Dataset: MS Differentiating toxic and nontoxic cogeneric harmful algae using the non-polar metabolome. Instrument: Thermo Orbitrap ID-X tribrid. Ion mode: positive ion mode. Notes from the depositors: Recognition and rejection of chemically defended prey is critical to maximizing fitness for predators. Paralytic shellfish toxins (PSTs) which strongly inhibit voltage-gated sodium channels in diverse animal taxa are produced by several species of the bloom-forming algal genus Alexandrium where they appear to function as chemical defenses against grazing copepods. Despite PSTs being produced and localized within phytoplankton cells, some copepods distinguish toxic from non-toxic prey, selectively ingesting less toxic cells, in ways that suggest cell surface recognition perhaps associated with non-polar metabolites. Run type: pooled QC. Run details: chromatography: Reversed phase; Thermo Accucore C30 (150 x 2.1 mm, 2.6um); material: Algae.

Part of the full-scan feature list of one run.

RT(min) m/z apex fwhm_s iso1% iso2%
6.57 1121.726 5.2e5 3 48 -
6.58 950.723 2.5e6 3 68 23
6.58 868.645 1.5e6 3 64 31
6.58 826.713 1.3e6 4 59 13
6.58 840.671 8.0e5 4 76 20
6.58 1070.328 7.2e5 3 - -
6.58 885.600 3.6e6 4 66 22
6.58 964.739 1.6e6 4 79 -
6.58 892.645 1.3e6 3 65 14
6.58 762.625 8.0e5 5 58 -
6.58 907.656 7.5e5 3 48 -
6.58 852.671 6.0e5 4 69 -
6.58 675.604 5.5e5 4 - -
6.59 703.564 1.4e6 3 46 -
6.59 726.640 8.9e5 4 51 -
6.59 932.695 6.3e5 3 63 -
6.59 1090.755 5.6e5 3 58 -
6.59 1142.786 5.6e5 4 79 -
6.60 804.614 3.9e6 3 54 17
6.60 944.755 1.6e6 3 74 26
6.60 921.679 1.2e6 3 61 28
6.61 1000.817 3.5e6 3 66 27
6.61 479.392 9.2e5 11 - -
6.61 856.645 8.2e5 4 68 -
6.61 749.570 5.4e5 4 27 -
6.62 977.684 5.5e5 6 - -
6.63 551.503 2.5e6 4 35 -
6.63 886.713 2.3e6 4 64 17
6.63 568.530 2.2e6 4 43 -
6.63 638.608 1.8e6 4 39 -
6.63 928.760 1.5e6 3 65 -
6.63 1194.785 1.5e6 4 77 29
6.63 596.561 1.1e6 4 37 -
6.63 652.624 8.7e5 4 35 -
6.63 573.485 7.8e5 3 39 -
6.64 971.695 2.2e6 3 65 34
6.65 1020.786 1.2e6 3 71 -
6.65 822.682 1.0e6 4 50 -
6.65 997.710 8.3e5 3 67 -
6.65 883.642 6.6e5 4 48 -
6.66 1076.849 3.4e6 3 77 29
6.66 798.640 2.4e6 4 63 15
6.66 1369.821 1.4e6 3 71 29
6.66 1386.848 1.2e6 4 85 37
6.66 876.672 1.1e6 16 72 -
6.66 1250.917 9.3e5 3 96 41
6.66 903.563 7.9e5 5 - -
6.66 942.739 7.5e5 8 61 -
6.66 932.734 6.3e5 3 - -
6.66 688.609 5.7e5 4 47 54
6.66 874.713 5.3e5 3 - -
6.67 878.687 3.6e6 8 57 19
6.67 972.729 3.1e6 9 71 18
6.67 956.734 2.0e6 17 64 -
6.67 1582.138 1.6e6 3 99 51
6.67 1099.709 1.5e6 3 79 24
6.67 946.713 1.4e6 17 79 -
6.67 898.714 1.3e6 7 48 45
6.67 1000.760 9.7e5 8 - -
6.67 1599.084 9.5e5 3 96 69
6.67 854.687 9.2e5 4 60 -
6.67 862.713 8.9e5 3 64 -
6.67 688.588 7.7e5 4 43 -
6.67 906.776 7.5e5 3 60 19
6.67 1144.802 6.4e5 3 114 -
6.68 905.707 2.1e6 12 90 -
6.68 928.703 8.5e5 8 59 -
6.68 974.781 6.7e5 5 74 -
6.68 618.525 6.2e5 3 47 -
6.69 1120.769 1.6e6 3 59 -
6.69 598.577 1.5e6 3 33 -
6.69 858.660 6.9e5 3 - -
6.70 1204.314 3.5e6 6 109 100
6.70 934.692 2.2e6 3 77 23
6.70 910.692 1.8e6 2 - -
6.70 911.616 1.7e6 3 75 28
6.70 990.755 1.3e6 3 72 -
6.70 933.270 1.3e6 2 90 64
6.70 1470.413 8.3e5 2 132 -
6.70 806.687 7.8e5 3 - -
6.70 740.640 7.4e5 3 - -
6.70 1471.435 6.6e5 2 117 -
6.70 1512.480 6.6e5 3 123 -
6.70 842.630 5.9e5 4 55 -
6.70 766.656 5.6e5 4 65 -
6.70 1473.410 5.4e5 2 - -
6.70 976.739 2.0e6 4 76 -
6.70 894.661 1.9e6 4 67 27
6.70 887.616 1.6e6 3 - -
6.70 949.732 1.4e6 9 - -
6.70 966.755 1.3e6 3 - -
6.70 994.722 6.7e5 4 69 -
6.71 954.718 1.0e6 5 67 -
6.71 904.761 6.7e5 4 - -
6.71 742.599 5.5e5 4 58 -
6.71 974.673 5.3e5 5 72 -
6.72 806.630 2.6e6 3 56 15
6.72 1138.834 1.1e6 3 58 23
6.72 782.645 1.1e6 6 68 27
6.72 1190.917 5.9e5 4 98 -
